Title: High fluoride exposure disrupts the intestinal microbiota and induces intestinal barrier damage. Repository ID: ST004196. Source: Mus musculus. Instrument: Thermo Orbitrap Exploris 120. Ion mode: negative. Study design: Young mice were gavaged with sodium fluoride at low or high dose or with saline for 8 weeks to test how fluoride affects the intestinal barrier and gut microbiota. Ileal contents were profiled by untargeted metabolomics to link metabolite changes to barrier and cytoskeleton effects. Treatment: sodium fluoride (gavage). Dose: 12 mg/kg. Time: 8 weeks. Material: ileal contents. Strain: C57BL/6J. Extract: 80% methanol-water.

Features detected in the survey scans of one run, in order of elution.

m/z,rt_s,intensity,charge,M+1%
339.165,324,9.6e5,1,17
333.206,325,4.7e5,1,27
543.299,325,4.7e5,-,-
309.206,325,2.6e6,1,21
444.332,325,1.4e6,1,25
442.291,325,1.1e6,1,24
588.330,325,7.5e5,1,36
285.206,325,2.0e6,1,18
349.201,325,1.3e6,1,21
477.357,325,4.6e5,1,37
116.932,325,4.2e5,-,-
493.316,326,2.4e6,1,29
447.311,326,1.9e6,1,26
479.300,326,9.8e5,1,32
509.220,326,8.8e5,1,33
375.180,326,6.7e5,1,37
569.220,326,5.0e5,1,47
87.065,326,4.7e5,-,-
449.126,326,4.6e5,1,30
861.588,326,4.2e5,1,76
595.384,326,5.6e5,1,46
839.603,326,5.2e5,1,62
872.601,326,4.8e5,1,50
520.301,326,4.4e5,1,43
598.244,326,3.8e5,1,40
491.210,326,2.7e6,1,32
459.272,326,1.1e6,-,-
524.277,326,1.0e6,1,34
805.558,326,9.5e5,1,49
427.261,326,8.7e5,1,29
510.184,326,6.8e5,1,39
629.332,326,6.5e5,1,36
537.215,326,4.8e5,-,-
591.135,326,4.1e5,1,56
781.561,327,1.2e6,1,46
539.215,327,9.0e5,1,33
552.127,327,5.2e5,1,23
523.305,327,4.0e5,-,-
436.278,327,6.3e5,-,-
371.199,327,3.8e5,-,-
412.215,327,5.1e5,1,22
493.353,327,4.4e5,-,-
612.330,327,1.3e6,1,37
500.277,328,9.0e5,1,31
441.300,328,6.5e5,1,30
576.202,328,5.2e5,1,37
487.306,328,4.8e5,1,30
494.360,328,2.7e6,1,29
336.225,328,8.5e5,-,-
470.348,328,6.4e5,1,31
523.362,328,4.1e5,1,27
485.326,329,1.2e6,1,37
293.212,329,5.0e5,-,-
588.330,329,1.4e6,1,32
636.260,329,9.4e5,1,38
391.224,329,7.7e5,-,-
409.132,329,6.5e5,1,26
383.352,329,6.3e5,1,35
371.254,329,2.5e6,1,22
399.249,329,6.7e5,1,35
554.301,329,4.9e5,-,-
449.289,329,3.8e5,-,-
471.179,330,7.4e5,1,34
315.253,330,5.1e5,-,-
459.272,330,2.0e6,-,-
910.615,330,1.1e6,1,54
412.281,330,4.5e5,-,-
577.373,330,2.7e6,1,42
471.311,330,1.2e6,1,35
477.245,330,9.0e5,1,27
677.298,330,8.2e5,1,41
520.302,330,5.9e5,1,39
923.494,330,4.2e5,-,-
537.215,330,4.0e5,-,-
540.218,330,3.8e5,-,-
819.553,330,3.2e6,1,58
805.558,330,2.1e6,1,52
969.665,330,9.2e5,1,50
438.198,330,7.7e5,-,-
279.767,330,7.3e5,-,-
866.501,330,6.0e5,1,48
591.352,330,4.1e5,-,-
87.065,331,2.8e6,-,-
87.176,331,1.4e6,-,-
454.281,331,1.1e6,1,27
552.126,331,8.9e5,-,-
489.215,331,7.7e5,1,31
863.602,331,7.7e5,1,61
886.653,331,7.2e5,1,49
361.238,331,6.4e5,-,-
795.649,331,6.3e5,1,77
883.500,331,5.8e5,1,58
900.645,331,5.0e5,1,57
87.063,331,4.8e5,-,-
449.242,331,4.3e5,-,-
460.215,331,4.1e5,-,-
241.793,331,3.8e5,-,-
591.135,331,2.0e6,1,47
701.498,331,1.9e6,1,52
114.934,331,1.8e6,-,-
510.184,331,1.3e6,1,36
857.596,331,9.6e5,1,66
489.193,331,9.3e5,1,40
531.203,331,7.9e5,1,53
214.859,331,7.0e5,-,-
799.571,331,5.1e5,1,63
865.500,331,5.0e5,-,-
425.245,331,1.0e6,1,29
277.769,331,6.8e5,1,19
460.275,331,6.7e5,-,-
392.262,331,5.8e5,1,29
194.905,331,5.3e5,-,-
727.514,331,5.0e5,1,51
218.852,331,4.9e5,-,-
345.183,331,4.6e5,-,-
493.334,331,4.3e5,-,-
517.315,331,4.2e5,-,-
554.123,332,7.8e5,-,-
317.211,332,7.8e5,1,25
507.205,332,5.3e5,-,-
541.210,332,4.9e5,-,-
518.144,332,3.9e5,-,-
516.148,332,3.8e5,-,-
466.307,332,2.4e6,-,-
539.215,332,9.5e5,-,-
316.778,332,4.9e5,-,-
199.851,333,6.0e5,-,-
844.569,333,5.5e5,1,58
491.338,333,4.8e5,-,-
451.255,333,4.1e5,-,-
515.206,333,2.3e6,1,32
295.227,333,2.1e6,1,21
295.140,333,9.7e5,1,14
201.802,333,7.8e5,-,-
847.608,333,7.7e5,1,60
429.275,333,5.3e5,1,45
337.238,333,2.2e6,1,20
552.203,333,1.1e6,1,36
555.241,334,1.1e6,1,44
333.206,334,7.2e5,1,27
616.157,334,4.4e5,1,34
574.215,334,4.6e5,1,45
523.304,334,4.0e5,-,-
504.368,334,4.7e5,1,26
477.322,334,4.0e5,1,32
527.301,334,2.2e6,1,34
950.647,334,4.7e5,1,58
415.260,335,6.1e5,1,22
608.317,335,6.0e5,1,29
385.270,335,4.5e5,-,-
623.342,335,4.0e5,1,30
530.301,335,1.8e6,1,26
640.255,335,9.7e5,1,45
341.211,335,4.2e5,-,-
479.337,335,3.9e5,1,32
480.307,335,4.8e5,-,-
762.572,336,6.4e5,-,-
638.279,336,4.7e5,1,40
311.222,336,2.3e6,1,21
495.332,336,1.1e6,1,34
449.327,336,1.1e6,1,26
419.256,336,4.7e5,-,-
101.933,337,2.7e6,-,-
323.222,337,4.8e5,-,-
469.296,337,4.2e5,1,36
341.244,337,1.5e6,1,21
467.280,337,8.8e5,1,34
354.173,337,5.6e5,-,-
509.360,337,5.1e5,-,-
577.374,337,9.3e5,1,44
361.238,337,5.0e5,1,22
200.858,338,7.5e5,-,-
381.275,338,4.7e5,-,-
508.355,338,1.5e6,-,-
502.293,338,7.6e5,1,33
579.389,338,3.8e5,-,-
101.934,338,2.7e6,-,-
341.305,338,7.9e5,-,-
477.357,338,4.1e5,1,32
447.310,338,9.3e5,-,-
520.265,339,1.1e6,1,30
493.316,339,7.4e5,1,35
598.208,339,6.0e5,1,25
652.127,339,3.9e5,1,48
905.562,339,1.9e6,1,43
590.345,339,8.7e5,1,38
588.172,339,5.8e5,-,-
367.259,339,4.0e5,-,-
91.003,339,2.8e6,-,-
575.357,339,1.5e6,1,49
546.320,340,6.2e5,1,41
688.260,340,6.8e5,1,26
686.260,340,4.4e5,-,-
532.297,340,1.8e6,1,31
608.317,340,1.6e6,1,29
173.926,340,1.4e6,-,-
129.936,340,8.2e5,-,-
135.084,340,4.1e5,-,-
480.308,341,2.0e6,1,29
484.316,341,4.3e5,-,-
610.265,341,6.2e5,1,25
557.319,341,5.6e5,1,35
886.615,341,5.1e5,1,44
469.295,341,3.0e6,1,35
964.626,341,4.1e5,1,40
623.341,341,1.1e6,1,33
395.152,341,1.1e6,1,28
239.067,341,6.3e5,1,18
331.204,341,4.6e5,1,25
465.321,341,3.8e5,1,29
983.578,342,5.6e5,1,54
364.248,342,4.3e5,1,28
436.317,342,1.8e6,1,28
460.317,343,1.0e6,1,36
388.248,343,9.3e5,1,29
588.171,343,8.5e5,1,40
427.284,343,5.3e5,1,39
355.259,343,2.3e6,1,24
455.184,343,6.1e5,1,32
442.295,343,5.6e5,1,34
712.185,343,4.0e5,1,62
471.311,343,8.2e5,1,30
637.395,343,4.6e5,1,36
163.897,343,4.1e5,-,-
483.311,344,1.6e6,1,31
465.273,344,7.3e5,1,27
529.221,344,2.8e6,1,34
631.348,344,6.5e5,1,38
575.227,344,6.0e5,1,37
355.204,345,4.5e5,1,19
455.291,345,2.2e6,1,34
419.152,345,5.9e5,1,29
555.216,345,4.3e5,1,43
117.928,345,3.0e6,-,-
112.985,346,1.2e6,-,-
100.937,346,4.7e5,-,-
501.321,346,2.2e6,1,31
475.306,346,8.8e5,1,28
321.243,346,6.0e5,1,28
443.268,346,4.5e5,-,-
455.316,346,3.1e6,1,34
507.216,346,2.0e6,1,33
314.139,346,4.7e5,-,-
91.004,347,2.4e6,-,-
578.218,347,2.0e6,1,33
355.227,347,7.2e5,1,28
146.938,347,4.0e5,-,-
441.275,347,1.8e6,1,28
531.216,347,1.3e6,1,39
373.237,347,1.1e6,1,28
498.354,347,8.2e5,1,32
199.851,347,6.0e5,-,-
341.211,347,6.5e5,1,27
343.227,347,3.2e6,1,26
297.243,348,2.9e6,1,21
233.154,348,2.4e6,1,17
91.003,348,2.1e6,-,-
440.247,348,9.2e5,1,27
243.196,348,7.3e5,1,17
536.208,348,4.9e5,1,43
493.354,348,4.6e5,-,-
493.200,348,1.6e6,1,37
556.317,348,8.2e5,-,-
666.270,348,6.9e5,1,50
639.395,348,5.3e5,1,35
638.276,348,1.7e6,1,42
438.299,348,1.7e6,1,26
457.332,348,6.2e5,-,-
378.264,348,4.0e5,-,-
98.939,349,1.7e6,-,-
517.200,349,9.5e5,1,38
466.292,349,1.4e6,-,-
402.264,349,1.2e6,1,22
683.385,349,8.0e5,1,37
340.248,349,6.5e5,1,22
91.003,349,2.1e6,-,-
426.267,349,1.7e6,1,32
317.212,349,1.2e6,1,26
313.238,349,4.0e5,-,-
579.389,350,7.0e5,1,37
524.335,350,1.8e6,1,22
450.268,350,7.1e5,-,-
464.279,350,2.2e6,1,28
440.280,350,1.1e6,1,33
456.274,350,4.5e5,-,-
293.212,350,2.7e6,1,21
489.300,350,8.5e5,1,29
393.136,350,5.5e5,-,-
499.306,351,2.9e6,1,30
457.210,351,1.2e6,1,35
98.939,352,1.9e6,-,-
553.226,352,8.1e5,1,34
447.182,352,4.8e5,1,25
393.194,352,4.7e5,-,-
321.243,352,1.2e6,1,23
526.351,352,9.9e5,1,31
358.238,352,2.0e6,1,23
98.939,352,1.8e6,-,-
328.249,352,1.7e6,1,26
334.238,352,9.2e5,1,23
417.227,353,3.1e6,1,28
507.368,353,6.2e5,-,-
432.275,353,1.2e6,1,27
408.274,353,1.1e6,1,31
517.153,353,5.4e5,1,43
367.321,353,7.6e5,1,26
313.274,353,6.1e5,1,25
290.853,353,4.4e5,-,-
504.308,354,9.6e5,1,38
293.212,354,2.2e6,1,22
343.227,354,1.3e6,1,20
566.218,354,1.1e6,1,37
514.189,355,7.7e5,1,38
316.778,355,4.7e5,-,-
200.858,355,1.6e6,-,-
462.298,355,1.3e6,1,19
314.139,355,9.0e5,1,22
100.936,356,6.9e5,1,13
577.374,356,1.6e6,1,42
592.361,356,1.3e6,1,36
433.306,356,1.2e6,1,25
464.314,356,4.0e5,-,-
479.337,356,7.2e5,1,37
334.238,356,6.2e5,1,21
433.331,356,5.5e5,1,33
354.264,356,6.2e5,1,24
626.276,357,9.0e5,1,43
416.280,357,1.6e6,1,27
383.291,357,9.4e5,1,22
654.270,357,5.3e5,1,40
544.317,357,5.3e5,1,29
490.189,357,2.0e6,1,39
475.325,357,4.1e5,-,-
579.389,358,1.3e6,1,33
402.241,358,8.0e5,1,23
434.252,358,4.4e5,1,29
399.253,358,3.7e5,1,30
450.267,358,2.2e6,1,35
419.290,358,1.1e6,1,37
201.802,359,1.8e6,-,-
193.815,359,8.9e5,-,-
372.253,359,5.4e5,1,30
369.275,360,1.0e6,1,20
438.333,360,6.4e5,1,30
279.767,360,4.0e5,-,-
466.308,360,1.5e6,-,-
496.267,360,8.1e5,1,22
194.905,360,4.7e5,-,-
277.769,360,4.0e5,-,-
310.238,361,1.4e6,1,19
590.220,361,1.1e6,1,47
441.284,361,8.5e5,1,36
557.150,361,6.4e5,-,-
207.836,361,5.0e5,-,-
205.839,361,4.6e5,-,-
526.272,361,4.0e5,1,49
457.225,361,2.7e6,1,33
432.278,361,1.7e6,1,24
528.205,361,1.3e6,1,39
522.135,361,6.1e5,1,28
532.203,361,5.6e5,1,35
135.894,361,2.7e6,-,-
98.939,361,2.6e6,-,-
518.142,362,2.0e6,1,25
190.928,362,8.4e5,-,-
462.227,362,5.0e5,1,27
214.859,362,3.8e5,-,-
217.853,362,8.2e5,-,-
236.816,362,4.5e5,-,-
98.939,362,2.6e6,-,-
537.327,362,8.3e5,1,29
436.065,362,4.8e5,1,19
257.212,362,4.1e5,-,-
411.126,362,4.0e5,-,-
472.042,362,3.9e5,1,29
317.211,363,1.1e6,1,23
234.819,363,1.2e6,-,-
443.243,363,4.0e5,1,39
502.272,363,9.3e5,1,25
457.331,363,6.6e5,1,35
584.231,363,6.4e5,1,46
534.282,363,5.7e5,1,35
369.173,363,3.8e5,-,-
612.226,363,3.8e5,1,39
566.220,364,2.3e6,1,42
431.316,364,5.8e5,1,44
504.205,364,2.6e6,1,38
342.264,364,1.9e6,1,24
909.597,364,4.9e5,1,59
401.090,364,4.7e5,-,-
440.256,364,4.6e5,-,-
347.170,364,1.7e6,1,22
478.272,364,1.4e6,1,36
250.144,364,1.2e6,1,19
484.179,364,1.1e6,1,36
323.171,364,9.5e5,1,20
510.283,364,7.3e5,1,35
420.230,364,5.6e5,1,23
588.225,364,5.5e5,-,-
847.583,364,4.2e5,1,52
